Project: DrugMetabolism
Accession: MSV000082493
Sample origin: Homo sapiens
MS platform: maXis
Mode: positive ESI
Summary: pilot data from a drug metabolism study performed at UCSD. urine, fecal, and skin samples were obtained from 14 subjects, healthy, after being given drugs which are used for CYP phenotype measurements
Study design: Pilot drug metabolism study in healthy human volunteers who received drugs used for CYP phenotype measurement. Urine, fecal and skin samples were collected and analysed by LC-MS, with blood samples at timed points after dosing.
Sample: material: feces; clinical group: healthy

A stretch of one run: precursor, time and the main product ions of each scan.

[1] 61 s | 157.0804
"MZ","intensity"
"157.081","100"
"124.998","16"
"153.960","10"
"133.981","8"
"120.956","7"
"154.994","7"
"134.933","5"

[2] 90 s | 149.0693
"MZ","intensity"
"105.023","100"
"130.005","91"
"139.046","81"
"122.023","67"
"118.046","60"
"132.994","49"
"133.988","47"

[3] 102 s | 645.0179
"MZ","intensity"
"645.010","100"
"406.717","43"
"551.990","37"
"538.864","35"
"337.105","34"
"440.890","34"
"641.505","34"
"569.778","32"
"149.056","31"
"467.506","31"
"470.038","29"
"641.798","28"
"573.047","24"
"582.013","24"

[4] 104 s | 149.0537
"MZ","intensity"
"149.056","100"
"105.031","23"
"89.037","5"
"110.006","5"
"114.964","4"
"105.005","4"
"132.003","4"

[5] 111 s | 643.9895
"MZ","intensity"
"640.998","100"
"373.232","34"
"280.889","29"
"409.072","28"
"527.375","27"
"453.015","26"
"583.548","26"
"407.064","25"
"641.735","25"
"513.461","24"
"312.050","23"
"542.856","22"
"478.830","21"
"531.252","21"

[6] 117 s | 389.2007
"MZ","intensity"
"389.206","100"
"357.090","11"
"147.049","8"
"133.103","8"
"257.075","7"
"387.097","7"
"295.930","6"
"315.126","6"
"205.048","6"
"335.202","6"
"334.887","5"

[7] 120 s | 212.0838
"MZ","intensity"
"154.059","100"
"196.056","89"
"188.028","40"
"149.057","39"
"105.030","33"
"126.062","32"
"212.085","30"
"125.979","29"
"83.055","19"
"155.060","14"
"161.035","14"
"137.044","13"

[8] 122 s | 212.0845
"MZ","intensity"
"154.059","100"
"149.053","99"
"196.056","48"
"123.042","38"
"105.037","34"
"167.979","33"
"192.117","29"
"188.031","28"
"210.112","23"
"192.927","21"

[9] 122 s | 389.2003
"MZ","intensity"
"389.204","100"
"205.071","9"
"83.019","8"
"200.092","8"
"261.007","8"
"295.972","8"
"197.013","7"
"291.018","7"
"330.845","7"
"165.037","6"
"314.065","6"
"356.998","6"
"359.015","6"
"387.229","6"

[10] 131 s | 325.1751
"MZ","intensity"
"325.177","100"
"207.112","20"
"302.269","6"
"264.985","5"
"259.735","4"
"273.065","4"
"298.741","4"
"323.142","4"
"303.116","4"
"225.124","4"
"283.044","4"
"281.135","4"
"138.091","4"
"307.174","4"

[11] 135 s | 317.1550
"MZ","intensity"
"149.058","100"
"150.060","30"
"105.030","16"
"259.114","13"
"317.156","7"
"177.118","6"
"294.044","5"
"227.061","5"
"297.084","4"
"190.097","4"
"151.029","3"
"130.994","3"
"301.143","3"

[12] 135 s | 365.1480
"MZ","intensity"
"363.169","100"
"347.167","67"
"328.729","48"
"246.941","42"
"318.097","39"
"319.114","38"
"274.985","36"
"181.123","35"
"279.070","35"
"204.055","32"
"326.053","32"
"295.157","31"
"264.068","29"
"287.162","29"

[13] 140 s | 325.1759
"MZ","intensity"
"325.174","100"
"215.027","6"
"301.977","5"
"207.113","5"
"204.067","5"
"209.078","4"
"178.092","4"
"225.121","4"
"223.053","4"
"279.133","4"
"306.054","4"
"216.061","3"
"259.071","3"
"280.136","3"

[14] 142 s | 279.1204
"MZ","intensity"
"279.121","100"
"228.048","9"
"277.150","8"
"207.056","6"
"239.025","6"
"249.103","6"
"264.113","6"
"204.094","6"
"161.093","5"
"233.937","5"
"235.064","5"
"107.049","5"
"159.035","5"
"258.082","5"

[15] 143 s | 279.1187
"MZ","intensity"
"279.119","100"
"251.070","10"
"254.054","10"
"232.924","9"
"245.091","9"
"245.897","8"
"273.033","8"
"84.071","8"
"231.941","7"
"177.056","7"
"170.095","7"
"219.063","7"
"235.116","6"
"223.060","5"

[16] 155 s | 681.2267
"MZ","intensity"
"337.105","100"
"365.138","95"
"338.103","26"
"335.145","13"
"365.050","10"
"648.053","10"
"151.095","9"
"330.089","9"
"298.115","9"
"366.133","9"
"366.158","8"
"151.036","8"
"243.094","8"
"327.067","8"

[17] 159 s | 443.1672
"MZ","intensity"
"443.167","100"
"177.006","5"
"353.098","4"
"441.187","4"
"433.116","4"
"395.139","4"
"126.053","3"
"363.133","3"
"249.115","3"
"341.001","3"
"423.137","3"
"337.120","3"
"279.068","3"
"287.137","3"

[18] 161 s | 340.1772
"MZ","intensity"
"340.177","100"
"338.108","47"
"163.072","5"
"196.093","5"
"338.177","5"
"279.106","4"
"226.062","4"
"307.095","4"
"161.084","4"
"338.226","4"
"155.088","4"
"275.105","4"
"298.100","4"
"334.050","4"

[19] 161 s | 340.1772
"MZ","intensity"
"338.110","100"
"340.180","72"
"163.073","20"
"274.004","8"
"149.058","8"
"97.004","7"
"337.097","7"
"307.052","6"
"131.070","6"
"252.069","6"
"229.071","5"
"301.076","5"
"282.967","5"
"283.262","5"

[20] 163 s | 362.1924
"MZ","intensity"
"362.191","100"
"105.030","5"
"354.244","5"
"259.977","5"
"128.020","5"
"271.086","4"
"336.107","4"
"163.074","4"
"189.023","4"
"322.084","4"
"337.095","4"
"359.687","4"
"224.142","3"
"225.094","3"

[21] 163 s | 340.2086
"MZ","intensity"
"338.108","100"
"177.108","18"
"163.075","15"
"155.095","14"
"89.054","12"
"168.111","9"
"295.098","8"
"221.137","7"
"133.085","6"
"324.712","6"
"182.081","6"
"303.175","6"
"303.047","6"
"88.041","5"

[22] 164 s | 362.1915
"MZ","intensity"
"362.195","100"
"310.078","12"
"319.155","10"
"303.876","10"
"323.834","10"
"292.107","9"
"339.123","9"
"320.118","8"
"105.032","8"
"296.102","8"
"146.092","7"
"194.079","7"
"294.982","7"
"341.098","7"

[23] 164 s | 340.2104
"MZ","intensity"
"338.112","100"
"133.085","15"
"163.074","14"
"333.097","11"
"124.082","10"
"80.050","9"
"282.103","9"
"300.922","9"
"323.058","9"
"271.126","8"
"284.088","7"
"153.068","7"
"268.097","7"
"310.142","7"

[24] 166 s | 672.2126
"MZ","intensity"
"349.105","100"
"346.097","57"
"509.655","48"
"509.156","45"
"510.158","22"
"337.094","11"
"347.101","10"
"350.109","9"
"510.662","7"
"327.128","5"
"355.100","5"
"309.110","5"
"291.100","4"
"351.115","4"

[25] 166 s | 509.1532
"MZ","intensity"
"346.096","100"
"347.102","47"
"337.091","39"
"509.157","15"
"347.057","10"
"211.074","9"
"272.163","9"
"348.096","7"
"309.115","7"
"424.157","7"
"454.523","7"
"383.751","7"
"171.034","6"
"299.062","6"

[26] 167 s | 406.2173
"MZ","intensity"
"406.217","100"
"166.085","9"
"404.126","8"
"404.236","6"
"202.084","4"
"215.143","4"
"257.248","4"
"336.099","4"
"87.038","4"
"293.069","4"
"351.118","4"
"306.115","4"
"390.132","4"
"395.222","4"

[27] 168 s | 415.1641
"MZ","intensity"
"415.164","100"
"245.068","59"
"263.080","44"
"227.055","22"
"413.215","9"
"254.037","8"
"348.160","7"
"244.039","6"
"264.083","6"
"353.193","6"
"408.184","6"
"246.085","5"
"218.034","5"
"343.689","5"

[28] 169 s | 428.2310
"MZ","intensity"
"428.230","100"
"425.726","6"
"166.093","5"
"180.101","4"
"210.117","3"
"162.037","3"
"133.082","3"
"412.700","3"
"190.985","3"
"335.103","3"
"234.079","2"
"425.226","2"
"238.123","2"
"327.206","2"

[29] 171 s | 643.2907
"MZ","intensity"
"311.128","100"
"329.141","81"
"211.076","72"
"312.134","26"
"297.150","22"
"293.117","21"
"253.084","20"
"279.143","18"
"225.091","14"
"330.131","11"
"280.140","10"
"269.113","10"
"277.122","8"
"313.137","7"

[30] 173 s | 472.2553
"MZ","intensity"
"472.255","100"
"89.057","12"
"469.248","10"
"431.150","8"
"155.092","7"
"213.066","7"
"418.231","6"
"87.038","6"
"385.117","5"
"232.099","5"
"299.350","5"
"429.075","5"
"163.036","5"
"281.029","5"

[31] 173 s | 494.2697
"MZ","intensity"
"494.269","100"
"491.263","6"
"232.132","5"
"492.277","4"
"166.085","3"
"413.180","3"
"144.076","2"
"188.103","2"
"473.918","2"
"343.082","2"
"376.898","2"
"420.198","2"
"491.208","2"
"175.115","2"

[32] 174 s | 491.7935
"MZ","intensity"
"166.082","100"
"337.103","92"
"286.935","77"
"410.018","75"
"455.140","75"
"334.117","71"
"326.135","67"
"188.105","60"
"232.136","58"
"484.789","58"
"258.083","56"
"257.110","52"
"329.247","52"
"437.124","52"

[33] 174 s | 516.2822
"MZ","intensity"
"516.283","100"
"513.280","7"
"144.076","5"
"514.290","5"
"89.051","3"
"389.095","3"
"188.097","3"
"478.572","3"
"254.145","3"
"486.285","3"
"210.113","3"
"472.066","3"
"513.787","3"
"122.060","2"

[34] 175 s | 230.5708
"MZ","intensity"
"105.030","100"
"197.012","38"
"207.052","37"
"160.988","33"
"178.999","31"
"149.059","27"
"215.020","26"
"145.013","19"
"225.064","15"
"106.032","12"
"163.017","8"
"165.995","8"
"100.987","6"
"150.045","6"

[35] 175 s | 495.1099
"MZ","intensity"
"303.029","100"
"459.129","63"
"267.054","54"
"285.063","50"
"285.018","28"
"305.024","27"
"493.173","21"
"301.094","17"
"304.030","14"
"311.081","14"
"460.136","14"
"287.020","12"
"178.997","11"
"495.105","11"

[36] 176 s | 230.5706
"MZ","intensity"
"105.030","100"
"179.000","33"
"215.021","31"
"197.014","24"
"149.055","21"
"207.056","19"
"160.986","17"
"163.026","15"
"225.063","14"
"181.035","13"
"106.033","6"
"150.063","4"
"167.036","3"
"208.057","3"

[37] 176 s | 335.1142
"MZ","intensity"
"230.069","100"
"267.054","5"
"105.031","5"
"231.071","4"
"285.065","4"

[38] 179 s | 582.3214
"MZ","intensity"
"582.320","100"
"133.081","9"
"337.105","8"
"579.305","8"
"305.196","7"
"199.127","7"
"243.157","7"
"89.055","6"
"253.121","6"
"579.848","6"
"579.254","6"
"177.107","6"
"189.036","5"
"351.066","5"

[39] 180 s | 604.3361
"MZ","intensity"
"604.337","100"
"602.268","14"
"602.355","13"
"133.083","12"
"314.131","9"
"480.254","9"
"337.107","8"
"601.301","8"
"317.056","7"
"416.072","6"
"81.031","6"
"461.133","6"
"575.933","6"
"527.537","6"

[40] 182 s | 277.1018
"MZ","intensity"
"277.102","100"
"259.091","10"
"226.049","10"
"196.087","9"
"182.935","7"
"264.037","7"
"176.029","6"
"257.048","6"
"231.110","6"
"235.027","6"
"81.061","5"
"215.101","5"
"227.027","5"
"257.239","5"

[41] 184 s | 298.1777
"MZ","intensity"
"126.088","100"
"298.178","51"
"268.169","32"
"83.081","28"
"166.083","24"
"122.093","12"
"285.155","11"
"213.137","10"
"209.070","8"
"180.103","7"
"127.091","7"
"125.080","7"
"267.162","7"
"168.093","6"

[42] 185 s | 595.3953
"MZ","intensity"
"470.265","100"
"345.181","37"
"471.268","29"
"593.328","11"
"346.185","7"
"472.270","4"
"166.084","4"
"285.159","3"

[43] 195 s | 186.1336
"MZ","intensity"
"163.112","100"
"181.122","27"
"145.103","26"
"186.130","19"
"127.089","19"
"79.019","12"
"125.963","9"
"182.127","9"
"84.954","7"
"118.941","6"
"89.038","5"
"180.106","5"
"84.074","5"
"164.114","5"

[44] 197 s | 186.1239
"MZ","intensity"
"163.114","100"
"145.103","27"
"127.092","23"
"181.125","20"
"164.115","19"
"182.125","13"
"163.086","13"
"184.052","12"
"107.049","10"
"145.952","10"
"160.000","10"
"142.092","9"
"75.023","7"
"163.940","7"

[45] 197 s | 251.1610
"MZ","intensity"
"251.161","100"
"204.059","6"
"177.027","5"
"232.146","5"
"203.176","4"
"225.064","4"
"227.996","3"
"233.162","3"
"234.080","3"
"184.982","3"
"236.987","3"

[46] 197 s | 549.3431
"MZ","intensity"
"549.343","100"
"424.262","17"
"337.105","17"
"301.188","16"
"426.275","14"
"425.264","9"
"338.105","6"
"302.189","4"
"233.082","3"
"427.259","3"
"339.112","3"
"199.121","3"
"386.122","3"
"490.000","3"

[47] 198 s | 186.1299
"MZ","intensity"
"163.113","100"
"186.133","33"
"181.122","19"
"127.096","18"
"84.959","11"
"171.162","11"
"75.021","10"
"167.107","9"
"163.939","9"
"93.036","8"
"121.066","8"
"125.091","8"
"145.079","6"
"162.972","6"

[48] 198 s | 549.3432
"MZ","intensity"
"549.344","100"
"337.105","37"
"426.269","21"
"425.266","20"
"424.259","19"
"300.181","17"
"301.188","14"
"299.172","10"
"338.108","8"
"427.276","5"
"547.326","5"
"241.166","5"
"233.067","4"
"210.112","4"

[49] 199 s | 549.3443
"MZ","intensity"
"549.342","100"
"300.182","47"
"337.101","27"
"299.174","26"
"425.268","19"
"547.330","15"
"338.109","13"
"301.186","12"
"424.256","12"
"426.271","7"
"227.152","6"
"407.209","5"
"233.081","5"
"124.090","5"

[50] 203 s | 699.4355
"MZ","intensity"
"699.435","100"
"387.205","79"
"369.195","57"
"370.197","18"
"388.208","14"
"351.181","9"
"269.100","7"
"267.053","6"
"229.073","4"
"251.096","4"
"367.182","4"
"516.415","4"
"367.243","3"
"366.210","3"

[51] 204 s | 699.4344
"MZ","intensity"
"369.194","100"
"699.437","84"
"387.204","67"
"388.210","22"
"370.201","16"
"389.206","12"
"351.196","12"
"385.166","11"
"269.105","10"
"367.172","9"
"247.087","9"
"365.192","8"
"353.221","8"
"373.193","7"

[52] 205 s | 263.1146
"MZ","intensity"
"261.109","100"
"263.115","36"

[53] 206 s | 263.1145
"MZ","intensity"
"261.107","100"
"263.114","33"
"261.151","4"

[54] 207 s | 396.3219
"MZ","intensity"
"396.325","100"
"323.991","8"
"208.130","7"
"195.121","7"
"376.159","6"
"349.083","6"
"136.057","6"
"307.978","6"
"384.272","6"
"393.000","6"
"119.086","5"
"166.081","5"
"331.047","5"
"337.103","5"

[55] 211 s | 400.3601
"MZ","intensity"
"400.357","100"
"398.342","13"
"398.253","3"
"376.999","3"
"312.920","2"
"378.013","2"
"259.176","2"
"315.178","2"
"347.989","2"
"390.192","2"
"160.982","2"
"243.937","2"
"382.071","2"
"139.085","1"

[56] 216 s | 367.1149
"MZ","intensity"
"365.137","100"
"367.115","79"
"240.066","9"
"307.106","8"
"246.093","8"
"159.161","8"
"228.128","8"
"311.121","7"
"317.015","7"
"324.914","7"
"331.104","7"
"257.064","7"
"169.073","6"
"221.058","6"

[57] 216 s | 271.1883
"MZ","intensity"
"271.187","100"
"260.110","13"
"93.067","11"
"231.011","10"
"203.019","10"
"241.068","8"
"192.907","8"
"133.079","7"
"199.090","7"
"235.176","7"
"105.030","7"
"246.110","7"
"160.050","6"
"213.077","6"

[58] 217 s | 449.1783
"MZ","intensity"
"449.181","100"
"333.094","16"
"337.196","6"
"269.099","5"
"434.487","5"
"252.085","4"
"402.689","4"
"272.107","4"
"417.075","4"
"129.044","4"
"345.114","4"
"351.052","4"
"75.040","4"
"236.944","4"

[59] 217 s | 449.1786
"MZ","intensity"
"449.179","100"
"195.037","5"
"447.280","4"
"365.042","4"
"333.089","3"
"357.202","3"
"350.009","3"
"125.094","3"
"249.096","3"
"329.176","3"
"350.144","3"
"382.082","3"
"335.087","3"
"402.879","3"

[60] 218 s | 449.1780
"MZ","intensity"
"449.177","100"
"149.055","26"
"149.026","16"
"322.222","11"
"127.109","10"
"407.049","10"
"243.057","9"
"284.115","9"
"206.104","8"
"297.168","8"
"388.205","8"
"408.984","8"
"197.000","7"
"333.098","7"

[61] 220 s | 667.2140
"MZ","intensity"
"353.098","100"
"337.103","59"
"354.103","23"
"338.109","16"
"622.048","4"
"353.207","3"

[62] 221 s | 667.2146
"MZ","intensity"
"353.100","100"
"337.106","34"
"338.109","15"
"354.101","13"
"663.478","3"
"355.111","3"
"232.121","3"

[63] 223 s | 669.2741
"MZ","intensity"
"337.105","100"
"353.101","88"
"669.271","68"
"338.113","23"
"354.104","20"
"609.253","12"
"609.217","10"
"355.107","7"
"610.260","6"
"599.055","5"
"184.106","5"
"646.527","5"
"168.102","5"
"181.100","5"

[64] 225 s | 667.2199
"MZ","intensity"
"353.100","100"
"337.106","69"
"338.110","27"
"321.994","14"
"353.217","14"
"451.224","13"
"526.286","13"
"146.092","11"
"275.086","11"
"429.201","11"
"180.101","10"
"372.207","10"
"489.221","10"
"477.944","10"

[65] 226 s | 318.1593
"MZ","intensity"
"180.098","100"
"206.047","18"
"149.059","17"
"224.057","13"
"181.104","12"
"84.955","11"
"305.177","9"
"242.070","8"
"150.061","7"
"240.053","7"
"138.093","7"
"316.173","7"
"293.130","5"
"96.086","5"

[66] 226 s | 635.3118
"MZ","intensity"
"635.314","100"
"349.146","41"
"367.154","27"
"456.215","23"
"510.226","22"
"180.101","20"
"305.184","14"
"511.231","12"
"331.133","11"
"336.682","10"
"473.090","8"
"369.135","7"
"385.144","7"
"368.161","7"

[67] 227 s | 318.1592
"MZ","intensity"
"180.100","100"
"150.063","20"
"181.103","15"
"224.053","13"
"149.057","12"
"126.093","10"
"173.135","10"
"302.148","9"
"299.251","9"
"228.164","8"
"242.067","7"
"212.999","7"
"302.064","7"
"137.056","7"

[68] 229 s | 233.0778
"MZ","intensity"
"233.074","100"
"149.057","12"
"150.938","8"
"170.944","7"
"200.100","6"
"216.020","6"

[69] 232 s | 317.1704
"MZ","intensity"
"149.058","100"
"317.173","20"
"150.063","18"
"263.237","8"
"179.068","8"
"155.113","7"
"175.106","7"
"310.089","5"
"81.064","5"
"203.101","5"
"246.036","5"
"278.048","5"
"111.001","5"
"254.945","4"

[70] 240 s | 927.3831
"MZ","intensity"
"927.383","100"
"365.211","12"
"867.365","12"
"437.201","10"
"863.001","10"
"868.388","10"
"536.312","10"
"397.730","9"
"407.055","9"
"731.318","9"
"853.944","9"
"508.013","8"
"239.050","8"
"245.103","8"

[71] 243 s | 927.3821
"MZ","intensity"
"927.384","100"
"867.358","24"
"841.182","10"
"868.351","10"
"506.326","8"
"675.885","8"
"431.271","6"
"747.339","6"
"133.066","6"
"919.936","6"
"925.553","6"
"438.197","6"
"836.140","6"
"869.384","6"

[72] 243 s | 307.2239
"MZ","intensity"
"307.225","100"
"305.211","18"
"305.167","17"
"204.868","9"
"240.029","8"
"152.949","7"
"165.084","7"
"263.159","7"
"287.030","6"
"291.190","6"
"292.264","6"
"234.051","6"
"274.186","5"
"207.194","5"

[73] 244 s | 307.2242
"MZ","intensity"
"307.225","100"
"305.159","24"
"150.059","8"
"285.024","7"
"217.879","6"
"272.117","6"
"265.108","6"
"149.130","5"
"238.766","5"
"284.856","5"
"294.265","5"
"157.095","4"
"203.987","4"
"223.128","4"

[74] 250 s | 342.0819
"MZ","intensity"
"149.057","100"
"283.026","99"
"105.030","91"
"238.999","21"
"342.081","20"
"265.015","19"
"284.028","11"
"340.110","11"
"220.990","9"
"150.061","8"
"281.027","6"
"240.006","6"
"182.975","5"
"285.021","5"

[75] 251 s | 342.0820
"MZ","intensity"
"283.025","100"
"105.030","93"
"149.057","89"
"265.013","27"
"239.000","20"
"342.082","19"
"212.982","16"
"284.030","16"
"340.109","14"
"163.075","11"
"285.029","10"
"220.987","6"
"106.034","6"
"182.969","5"

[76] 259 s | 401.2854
"MZ","intensity"
"401.288","100"
"367.272","16"
"133.967","14"
"301.287","12"
"377.000","12"
"345.158","10"
"371.083","9"
"117.966","9"
"163.071","9"
"319.079","8"
"356.147","8"
"381.176","8"
"276.158","8"
"148.986","7"

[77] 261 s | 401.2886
"MZ","intensity"
"401.287","100"
"346.992","6"
"366.998","4"
"363.325","4"
"399.277","4"
"356.997","4"
"254.028","3"
"399.075","3"
"366.011","3"
"187.109","3"
"326.981","3"
"241.199","3"
"357.143","2"
"377.005","2"

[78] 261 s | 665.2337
"MZ","intensity"
"351.121","100"
"337.105","50"
"352.123","17"
"338.108","17"
"199.098","5"
"663.430","4"
"248.142","4"
"339.138","4"
"269.929","3"
"337.241","3"

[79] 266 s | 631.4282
"MZ","intensity"
"335.189","100"
"337.103","73"
"353.195","40"
"338.110","30"
"595.398","24"
"336.196","24"
"337.229","15"
"614.408","15"
"371.213","14"
"319.215","13"
"351.154","13"
"613.428","12"
"317.207","12"
"596.413","12"

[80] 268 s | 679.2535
"MZ","intensity"
"337.104","100"
"365.137","60"
"338.108","19"
"366.140","14"

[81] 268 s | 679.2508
"MZ","intensity"
"337.104","100"
"365.135","57"
"338.107","19"
"366.140","13"

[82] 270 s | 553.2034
"MZ","intensity"
"553.206","100"
"149.057","30"
"193.084","19"
"150.058","14"
"551.320","12"
"333.093","9"
"496.058","6"
"550.332","6"
"341.107","5"
"458.827","5"
"490.554","4"
"388.328","4"
"204.109","4"
"448.956","4"

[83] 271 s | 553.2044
"MZ","intensity"
"553.205","100"
"551.318","12"
"551.565","7"
"551.656","6"
"550.309","5"
"333.088","5"
"149.060","3"
"177.110","3"
"431.168","3"
"292.235","2"
"533.977","2"
"147.036","2"
"261.106","2"
"225.124","2"

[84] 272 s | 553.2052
"MZ","intensity"
"553.204","100"
"551.322","30"
"551.662","21"
"89.056","4"
"333.096","3"
"177.111","3"
"550.675","3"
"388.323","3"
"333.716","3"
"389.313","2"
"166.090","2"
"545.604","2"
"445.947","2"
"458.353","2"

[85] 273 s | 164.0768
"MZ","intensity"
"105.030","100"
"164.076","40"
"106.033","14"

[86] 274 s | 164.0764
"MZ","intensity"
"105.030","100"
"164.077","37"
"106.034","12"

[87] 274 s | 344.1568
"MZ","intensity"
"163.073","100"
"105.029","12"
"164.076","10"

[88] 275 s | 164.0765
"MZ","intensity"
"105.030","100"
"164.078","42"
"106.033","21"

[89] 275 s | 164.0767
"MZ","intensity"
"105.030","100"
"164.077","41"
"106.034","8"

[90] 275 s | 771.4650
"MZ","intensity"
"771.461","100"
"769.485","9"
"768.968","9"
"427.106","5"
"133.084","5"
"768.452","5"
"365.134","3"
"89.056","3"
"291.227","2"
"177.106","2"
"428.109","2"
"221.141","2"
"445.114","2"
"87.041","1"

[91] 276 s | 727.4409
"MZ","intensity"
"727.434","100"
"724.955","12"
"725.457","9"
"133.083","6"
"177.110","5"
"221.136","3"
"291.233","3"
"724.426","3"
"89.055","3"
"265.165","2"
"247.208","2"
"243.149","2"
"199.124","2"
"716.441","1"
